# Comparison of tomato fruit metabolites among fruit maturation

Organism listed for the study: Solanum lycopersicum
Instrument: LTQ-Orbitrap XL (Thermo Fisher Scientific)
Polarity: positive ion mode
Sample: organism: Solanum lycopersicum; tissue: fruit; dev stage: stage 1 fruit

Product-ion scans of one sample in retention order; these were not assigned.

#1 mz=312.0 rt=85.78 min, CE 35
# MZ  norm. int. %
312.0  100
283.9  79
269.8  30
245.9  28
248.0  21
294.1  8
203.8  5
211.0  4
156.0  4
177.0  4

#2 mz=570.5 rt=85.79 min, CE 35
# MZ  norm. int. %
371.0  100
553.1  31
541.4  8
552.4  5
283.1  2
176.9  2
327.3  2
220.9  1
561.4  1
548.6  1

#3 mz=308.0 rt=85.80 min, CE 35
# MZ  norm. int. %
307.9  100
279.9  76
243.9  48
265.9  34
202.0  11
245.0  6
290.1  6
208.1  5
209.0  4
174.9  3

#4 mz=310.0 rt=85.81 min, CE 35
# MZ  norm. int. %
309.9  100
281.9  79
267.8  35
245.8  29
243.9  16
203.8  8
201.9  4
247.0  4
292.2  3
208.0  3

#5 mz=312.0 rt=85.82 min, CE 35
# MZ  norm. int. %
283.9  100
311.9  97
269.9  43
246.0  32
248.0  18
294.0  10
203.8  9
247.0  6
270.9  5
295.1  4

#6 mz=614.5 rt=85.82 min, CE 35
# MZ  norm. int. %
415.1  100
597.0  22
449.2  8
448.1  2
220.9  2
309.1  2
327.0  2
371.2  2
265.0  2
397.2  1

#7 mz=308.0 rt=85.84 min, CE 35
# MZ  norm. int. %
307.9  100
279.9  69
243.9  38
265.8  33
201.9  11
245.0  6
290.0  4
209.0  4
208.0  3
281.0  3

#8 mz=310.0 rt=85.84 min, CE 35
# MZ  norm. int. %
309.8  100
281.9  73
267.8  37
245.9  27
243.9  12
203.9  6
201.9  3
207.9  3
292.1  3
247.0  2

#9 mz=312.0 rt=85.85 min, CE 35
# MZ  norm. int. %
311.9  100
283.8  75
269.9  42
245.9  26
248.0  14
294.0  12
210.9  6
247.0  6
203.9  5
205.8  5

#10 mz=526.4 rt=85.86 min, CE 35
# MZ  norm. int. %
327.2  100
508.9  58
414.2  1

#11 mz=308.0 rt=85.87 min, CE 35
# MZ  norm. int. %
308.0  100
279.9  75
243.9  40
265.9  33
201.8  12
245.0  7
290.0  5
209.0  4
208.0  2
174.8  2

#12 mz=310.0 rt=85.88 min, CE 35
# MZ  norm. int. %
309.9  100
281.9  78
267.9  33
245.9  30
243.9  14
203.9  8
246.9  4
202.0  4
208.0  3
292.1  2
